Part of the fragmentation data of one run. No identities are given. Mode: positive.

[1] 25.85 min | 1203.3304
Big peaks: m/z 281.0517; 341.0177; 355.0736; 356.0684; 429.1198; 430.0988; 503.1528; 504.1194
Mid-size peaks: m/z 265.0590; 266.9787; 282.0439; 299.0238; 325.0172; 341.9987; 359.0126; 414.9980; 1184.9728; 1186.1107
Small peaks: m/z 325.9828; 327.0214; 369.2002; 416.0737

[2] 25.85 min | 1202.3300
Big peaks: m/z 281.0495; 341.0092; 355.0720; 429.0933; 503.0933
Mid-size peaks: m/z 267.0196; 299.0399; 325.0641; 359.0688; 415.0787; 1185.1490
Small peaks: m/z 249.0860; 265.0306; 269.0292; 285.0146; 295.1529; 326.9681; 369.2147; 577.2009; 651.2612; 725.0695; 1169.1271

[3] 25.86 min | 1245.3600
Big peaks: m/z 894.9567; 927.1787; 1217.7748; 1227.1588
Mid-size peaks: m/z 515.3475; 595.5820; 647.4348; 693.3489; 700.5792; 737.4609; 757.7670; 772.7430; 875.4520; 896.9690; 900.4202; 908.8990; 986.9986; 988.8368; 1015.3685; 1108.7153; 1185.1658; 1228.0168

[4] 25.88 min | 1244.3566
Big peaks: m/z 651.5171; 855.8615; 923.8199; 985.9782; 1025.6583; 1040.8983; 1184.2931; 1197.9377; 1208.8674; 1226.2950; 1227.2396
Mid-size peaks: m/z 405.3391; 435.1034; 592.6470; 607.6651; 795.6745; 809.4395; 896.4260; 907.8558; 1043.5139; 1170.3619; 1208.1472

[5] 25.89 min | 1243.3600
Big peaks: m/z 844.5233; 913.5929; 951.9675; 1061.9635; 1189.9823; 1207.2635; 1225.2158; 1226.1677
Mid-size peaks: m/z 469.3673; 746.2287; 815.8995; 872.6270; 969.7117; 1068.8060; 1110.8885; 1120.8289; 1138.0009; 1182.8047; 1185.9628; 1208.0455; 1210.0566; 1210.9653

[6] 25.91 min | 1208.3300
Big peaks: m/z 149.0441; 220.1755; 220.1981; 221.0863; 249.0564; 286.8754; 299.0612; 306.0787; 351.2783; 387.9579; 444.0349; 568.6739; 614.2887; 670.6412; 674.3732; 754.7833; 770.5844; 783.6385; 951.7935; 951.8471; 1073.2382; 1163.7958

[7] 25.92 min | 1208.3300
Big peaks: m/z 281.0571; 283.0384; 343.0549; 355.1865; 356.1153; 357.1800; 358.1089; 429.2964; 430.1927; 431.1560; 432.2049; 433.1578; 505.1372; 506.1567; 507.1445; 1190.5067
Mid-size peaks: m/z 327.0903; 341.0455; 342.2422; 359.1488; 503.1265; 1191.4220

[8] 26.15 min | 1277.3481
Big peaks: m/z 149.0445; 221.0837; 225.0424; 239.0943; 281.0504; 285.0090; 299.0609; 300.0610; 341.0169; 342.0183; 355.0690; 356.0680; 359.0273; 415.0354
Mid-size peaks: m/z 167.0549; 207.0314; 222.0833; 266.9979; 282.0509; 286.0094; 360.0288; 400.9830

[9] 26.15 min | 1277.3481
Big peaks: m/z 149.0445; 221.0838; 225.0425; 239.0940; 281.0502; 282.0497; 285.0085; 299.0608; 300.0628; 341.0159; 355.0693; 356.0700; 359.0278; 400.9838; 415.0348
Mid-size peaks: m/z 167.0553; 207.0312; 222.0838; 266.9991; 342.0179; 344.9737; 360.0290

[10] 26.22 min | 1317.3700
Big peaks: m/z 616.2502; 995.4416; 1061.1064; 1258.1887; 1259.0669; 1299.3094
Mid-size peaks: m/z 490.3670; 736.6440; 850.6714; 956.9946; 960.8053; 1034.7668; 1046.9283; 1073.0090; 1124.9375; 1127.1504; 1199.7114; 1228.6066; 1233.3379; 1254.9169; 1282.4510; 1300.0889

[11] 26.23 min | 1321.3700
Big peaks: m/z 555.5820; 817.3710; 877.2287; 1021.0260; 1173.4924; 1186.1033; 1230.6512; 1270.2607; 1280.1080; 1291.0385; 1303.6824
Mid-size peaks: m/z 577.3106; 621.8989; 712.7019; 834.5123; 1127.9282; 1163.1554; 1191.2775; 1211.2000; 1236.5631; 1266.5236; 1274.3210

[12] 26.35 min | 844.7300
Big peaks: m/z 827.8658
Mid-size peaks: m/z 545.5941; 546.5607; 547.5464; 548.5629; 549.5593; 598.6336; 599.5991; 809.9157; 827.0612
Small peaks: m/z 544.5822; 550.5495; 572.5693; 573.5924; 574.6127; 575.6506; 597.6090; 600.6068; 601.6095; 826.1049

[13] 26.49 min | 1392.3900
Big peaks: m/z 416.9877; 880.0759; 914.1765; 1145.9371; 1178.2673; 1276.5870; 1290.2783; 1315.3618; 1332.3517; 1373.7042; 1375.2014
Mid-size peaks: m/z 641.9333; 874.1294; 987.9507; 1011.0791; 1134.0670; 1176.0432; 1303.6115; 1327.0035; 1346.0367; 1356.3789; 1374.4020

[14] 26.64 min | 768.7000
Big peaks: m/z 467.4916; 468.4835; 469.4644; 493.4998; 494.5009; 495.5035; 496.5006; 497.5113; 522.5462; 523.5300; 525.5688; 550.5710; 551.5613; 578.5929; 579.6007; 750.8476; 751.7847
Mid-size peaks: m/z 521.5354; 524.5771; 549.5640; 577.6701; 732.8796

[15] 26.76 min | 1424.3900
Big peaks: m/z 340.9612; 355.0460; 429.1132; 503.1005
Mid-size peaks: m/z 325.0253; 327.0271; 345.0336; 359.0079; 415.1533; 1407.1764
Small peaks: m/z 295.0879; 341.9498; 369.1170; 430.0621; 577.2403; 651.2014; 946.9932; 1168.2028; 1380.7461; 1389.9456; 1390.5488; 1391.3513

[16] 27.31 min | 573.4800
Big peaks: m/z 237.2450; 245.2560; 263.2479; 311.3226; 317.3096; 319.3109; 337.3502; 499.5241; 517.5513
Mid-size peaks: m/z 121.1197; 135.1137; 147.0816; 149.1668; 161.1611; 163.1708; 175.2076; 177.1940; 219.2447; 293.2830; 301.2863; 481.5257; 555.6151

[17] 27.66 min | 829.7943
Big peaks: m/z 523.4705; 570.5453
Mid-size peaks: m/z 95.0851; 225.2208; 272.2958
Small peaks: m/z 97.1006; 98.1048; 109.1009; 121.1009; 123.1167; 135.1160; 151.1491; 207.2117; 244.9008; 254.2851; 299.2560; 524.4744

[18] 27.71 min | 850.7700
Big peaks: m/z 549.6176; 550.6151; 551.6103; 576.6343; 577.6469; 578.6357; 579.6340; 604.6891; 605.6743; 833.9381
Mid-size peaks: m/z 575.6420; 603.6868
Small peaks: m/z 552.6754; 553.6467; 815.9568; 833.0432

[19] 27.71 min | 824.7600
Big peaks: m/z 523.5995; 524.5815; 525.5273; 549.5967; 550.5658; 551.5689; 578.6359; 579.6112; 807.8511
Mid-size peaks: m/z 552.5911; 553.5689; 577.6948
Small peaks: m/z 521.5841; 522.7119; 607.6970; 806.8313

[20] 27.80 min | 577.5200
Big peaks: m/z 239.2866; 265.3079; 313.3258; 319.3413; 320.3595; 321.3231
Mid-size peaks: m/z 123.1245; 135.1403; 137.1480; 149.1707; 151.1867; 163.1945; 165.2157; 177.2222; 221.2577; 245.3053; 263.3015; 264.3308; 314.3172; 503.6058
Small peaks: m/z 237.2259; 266.2735

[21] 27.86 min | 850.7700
Big peaks: m/z 551.6114; 552.5894; 553.5711; 575.6119; 576.6028; 577.5768
Mid-size peaks: m/z 549.6377; 550.5882; 578.5689; 579.6362; 605.6301; 833.8870
Small peaks: m/z 263.3181; 264.3298; 548.6541; 604.6711; 815.8802; 833.0370

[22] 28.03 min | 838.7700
Big peaks: m/z 537.5634; 538.5547; 539.5330; 551.5509; 552.5543; 553.6064; 563.5961; 564.5483; 565.5477; 578.6024; 579.5705; 821.8163
Mid-size peaks: m/z 549.7617; 550.5402; 566.5856; 567.5717; 577.5573; 592.6074; 593.6219
Small peaks: m/z 536.5113; 591.5746; 820.9454

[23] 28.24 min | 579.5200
Big peaks: m/z 239.2977; 265.3232; 266.3104; 504.5503
Mid-size peaks: m/z 313.3489; 314.3217; 321.3705; 322.3594
Small peaks: m/z 152.1931; 522.6561

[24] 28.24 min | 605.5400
Big peaks: m/z 247.2727; 265.3089; 266.2903; 340.3660; 530.5916
Mid-size peaks: m/z 248.3143; 267.2862; 321.3477; 322.3435; 339.3626; 548.5825
Small peaks: m/z 136.1774; 166.2153; 249.2665; 304.2931; 320.3771; 323.3151; 341.3714; 512.5558; 529.6012; 531.5799; 586.6113

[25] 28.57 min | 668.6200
Big peaks: m/z 369.3901; 370.4474; 371.4207
Mid-size peaks: m/z 283.3448; 311.3143; 650.7296; 651.7499
Small peaks: m/z 176.0889; 312.2938; 339.2520; 366.8152; 473.4871; 478.7620; 581.4080; 583.2955; 610.5989; 632.6088; 652.7772

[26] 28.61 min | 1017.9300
Big peaks: m/z 369.3683; 647.6486; 649.6439
Mid-size peaks: m/z 493.5369; 565.5466
Small peaks: m/z 233.2121; 243.2159; 257.3239; 259.2739; 273.2941; 287.2493; 313.3300; 367.3795; 635.6607; 661.6661; 687.7692; 701.7376; 715.7392; 729.7495; 737.7587; 741.7477; 906.0178

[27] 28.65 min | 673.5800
Big peaks: m/z 303.3569; 304.2331
Mid-size peaks: m/z 305.2032
Small peaks: m/z 369.3997; 370.4265

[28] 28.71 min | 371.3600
Big peaks: m/z 135.1015; 147.1516; 148.1378; 149.1497; 161.1981; 162.1503; 176.1416; 189.1816; 190.2090; 203.2157; 204.2346; 216.2289; 230.1842; 234.2351; 243.2618; 244.2255; 245.2238; 258.2604; 259.2314; 260.2827; 274.2538; 288.2940

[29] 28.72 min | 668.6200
Big peaks: m/z 283.2145; 369.3922; 371.4541; 650.7753; 651.7817
Mid-size peaks: m/z 555.5378; 622.4749; 632.6270
Small peaks: m/z 189.1516; 284.2296; 309.3422; 352.3322; 377.4420; 382.3074; 411.1877; 480.5244; 521.6516; 569.1790; 581.5257; 610.6721; 611.5109; 625.4444

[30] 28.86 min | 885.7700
Big peaks: m/z 599.7272; 600.6769; 601.6350; 602.5983; 627.8247; 628.6814
Mid-size peaks: m/z 578.6530; 579.6298; 580.6753; 603.6002; 606.6753; 629.6526
Small peaks: m/z 577.6539; 605.6592

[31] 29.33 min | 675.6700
Big peaks: m/z 305.2528; 306.2374; 307.2220; 675.6736
Small peaks: m/z 289.2671; 370.4229; 657.4732; 658.5203

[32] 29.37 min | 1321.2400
Big peaks: m/z 1321.2589
Mid-size peaks: m/z 494.4231; 891.0151; 1080.6029; 1096.2587; 1104.3640; 1187.9590; 1249.7946; 1267.9845; 1278.2328; 1279.7738; 1286.3538; 1291.5652; 1302.7266; 1303.4269
Small peaks: m/z 611.6871; 769.7521; 902.9168; 1091.0986; 1261.2625; 1263.0652; 1263.8694

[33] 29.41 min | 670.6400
Big peaks: m/z 283.1942; 303.2139; 370.4500; 635.6688; 652.6679; 653.6769
Mid-size peaks: m/z 285.2307; 369.3191; 383.2757; 411.4630; 415.2448; 425.4477; 499.5401; 523.5883; 532.4593; 539.4260; 610.5956; 611.5870; 612.5447; 613.3819; 627.5024; 634.9254

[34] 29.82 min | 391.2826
Big peaks: m/z 113.0810; 149.0074; 149.9941; 167.0266; 279.1200; 280.1558; 374.2948; 375.2222
Mid-size peaks: m/z 114.0930; 168.0845; 261.1494; 262.2579; 332.1391; 333.2290; 334.1391; 356.3264; 357.1976; 373.2556
Small peaks: m/z 303.1693; 329.2669; 330.1955; 350.1888

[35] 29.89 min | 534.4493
Big peaks: m/z 449.1527; 474.3616; 499.3878; 516.4989; 517.3234; 525.6330
Mid-size peaks: m/z 403.2634; 404.3230; 435.4258; 446.3643; 447.2662; 452.1118; 458.2671; 460.3633; 475.3363; 476.3536; 477.2541; 481.3882; 490.3813; 491.3017; 498.3517; 515.6888

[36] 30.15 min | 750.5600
Big peaks: m/z 90.9070; 93.1256; 102.1278; 212.0371; 255.2312; 283.2652; 357.1648; 414.1162; 586.3886; 595.8713; 595.9030; 689.5278; 732.7629

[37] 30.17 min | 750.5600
Big peaks: m/z 620.3663; 665.3259; 689.5994; 690.4947; 692.6226; 732.0570; 732.8347; 733.6741
Mid-size peaks: m/z 311.2118; 466.1450; 479.3879; 493.6537; 494.4736; 507.4343; 561.9590; 662.5701; 663.6027; 666.2344; 691.6046; 704.7472; 714.7689; 715.6689

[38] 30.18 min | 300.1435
Big peaks: m/z 199.1452; 282.1437; 283.1234
Mid-size peaks: m/z 184.1297; 198.2387; 200.0993; 211.1858; 226.2337; 240.1854; 241.0570; 242.0880; 243.2353; 254.0002; 255.0193; 256.2199; 257.2367; 258.1666; 265.1989; 272.2074
Small peaks: m/z 194.2175; 212.2527; 222.2109

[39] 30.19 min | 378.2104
Big peaks: m/z 95.0849; 99.9315; 109.1007; 123.0794; 134.9454; 135.0029; 138.0907; 199.1336; 206.9902; 317.1467; 318.1384; 319.1785; 350.7550; 359.2546; 360.1144; 360.2290; 360.2888

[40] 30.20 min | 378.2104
Big peaks: m/z 318.1510; 319.2404; 360.3334; 361.1994
Mid-size peaks: m/z 97.1087; 115.1388; 157.1643; 248.1095; 289.3395; 290.2665; 293.1646; 300.3217; 317.2232; 320.2321; 332.2777; 333.3943; 334.3685; 336.1734; 337.1452; 342.2974; 343.2747; 350.3152

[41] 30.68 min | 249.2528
Big peaks: m/z 118.1095; 132.1281
Mid-size peaks: m/z 231.1587
Small peaks: m/z 189.1443; 203.1632; 205.1752; 207.1885; 213.2339; 221.1654

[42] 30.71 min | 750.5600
Big peaks: m/z 95.0855; 102.8973; 151.8874; 171.1097; 283.2625; 412.2891; 448.3792; 560.1600; 566.4317; 568.4170; 625.3151; 637.9939; 663.1311; 667.2772; 680.8821; 732.7607; 750.5597

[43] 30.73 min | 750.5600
Big peaks: m/z 665.4603; 689.7939; 690.6176; 692.6021; 731.7402; 732.7494; 733.5622
Mid-size peaks: m/z 283.2889; 523.4951; 550.5767; 591.5906; 620.4881; 626.4849; 649.1651; 653.6904; 662.7786; 676.5047; 691.5706; 704.5143; 706.8276; 714.0659; 715.6660

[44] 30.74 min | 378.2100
Big peaks: m/z 118.9700; 123.0800; 127.9794; 134.8770; 185.9865; 193.0853; 229.8723; 238.1575; 317.1507; 318.2010; 319.1824; 359.2548; 360.2281; 360.2648

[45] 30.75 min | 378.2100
Big peaks: m/z 318.2933; 319.2541; 360.1707; 361.2728
Mid-size peaks: m/z 99.1188; 113.1413; 115.0969; 123.1531; 141.1710; 195.2324; 196.1743; 248.2549; 262.1500; 289.3585; 290.2202; 293.1830; 315.3318; 317.2856; 320.1562; 334.3228; 342.4154; 343.2552

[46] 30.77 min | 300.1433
Big peaks: m/z 199.0740; 200.1858; 282.2029; 283.2465
Mid-size peaks: m/z 155.2009; 211.1706; 215.1689; 216.1882; 225.1289; 239.2623; 240.2038; 242.2794; 243.2719; 244.2972; 246.1002; 254.2217; 256.1396; 257.1131; 258.2143; 259.0925; 264.1773; 265.2961

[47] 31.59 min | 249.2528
Big peaks: m/z 118.1048; 132.1332
Mid-size peaks: m/z 231.1283
Small peaks: m/z 187.1760; 189.1410; 191.0287; 203.1181; 207.0826; 221.1346

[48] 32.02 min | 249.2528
Big peaks: m/z 118.1371; 132.1476
Mid-size peaks: m/z 231.1535
Small peaks: m/z 189.1357; 191.2253; 203.2469; 205.1689; 207.1084

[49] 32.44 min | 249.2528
Big peaks: m/z 118.1506; 132.1735
Mid-size peaks: m/z 231.1611
Small peaks: m/z 189.1579; 191.2305; 203.1817; 207.1254; 221.0688

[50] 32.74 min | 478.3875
Big peaks: m/z 418.2945; 419.3152; 420.2130; 421.2567; 443.3404; 460.4105; 461.3334
Mid-size peaks: m/z 193.1121; 321.2961; 348.3521; 377.2320; 379.3772; 391.3135; 393.2023; 415.4034; 417.4998; 432.4379; 433.4332; 434.3730; 435.2845; 442.3542; 470.4488

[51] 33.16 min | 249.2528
Big peaks: m/z 118.1383; 132.1336
Mid-size peaks: m/z 231.1911
Small peaks: m/z 189.1587; 191.0550; 203.2091; 207.1333; 213.1424; 232.2661

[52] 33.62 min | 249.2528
Big peaks: m/z 118.1075; 132.0984
Mid-size peaks: m/z 231.1897
Small peaks: m/z 189.1430; 191.1497; 203.2192; 205.1521; 207.1512; 221.0945

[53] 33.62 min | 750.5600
Big peaks: m/z 95.0844; 183.1184; 227.1245; 233.0681; 236.7956; 277.7815; 283.2640; 347.8898; 509.8351; 649.5889; 675.1422; 680.8718; 689.5246; 690.5315; 705.2411; 732.7634

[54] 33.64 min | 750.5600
Big peaks: m/z 665.4086; 689.8788; 690.6465; 692.6215; 731.9478; 732.7990; 733.7093
Mid-size peaks: m/z 504.4490; 506.2917; 561.3618; 591.5513; 620.4713; 625.7220; 626.6610; 650.5402; 662.6580; 676.6313; 691.5419; 704.6344; 706.8256; 714.8309; 715.6951

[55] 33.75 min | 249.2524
Big peaks: m/z 132.1675
Mid-size peaks: m/z 231.1916
Small peaks: m/z 187.1633; 189.1206; 191.0851; 203.2352; 205.1266; 207.1324; 221.2634

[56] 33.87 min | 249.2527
Big peaks: m/z 118.1570; 132.1612
Mid-size peaks: m/z 231.1695
Small peaks: m/z 123.1431; 187.2034; 189.1248; 191.2402; 203.2401; 207.1575

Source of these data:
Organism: Homo sapiens
Instrument: LTQ Velos ETD
Material: blood plasma
Method: LC-MS/MS lipidomics, positive mode
Study: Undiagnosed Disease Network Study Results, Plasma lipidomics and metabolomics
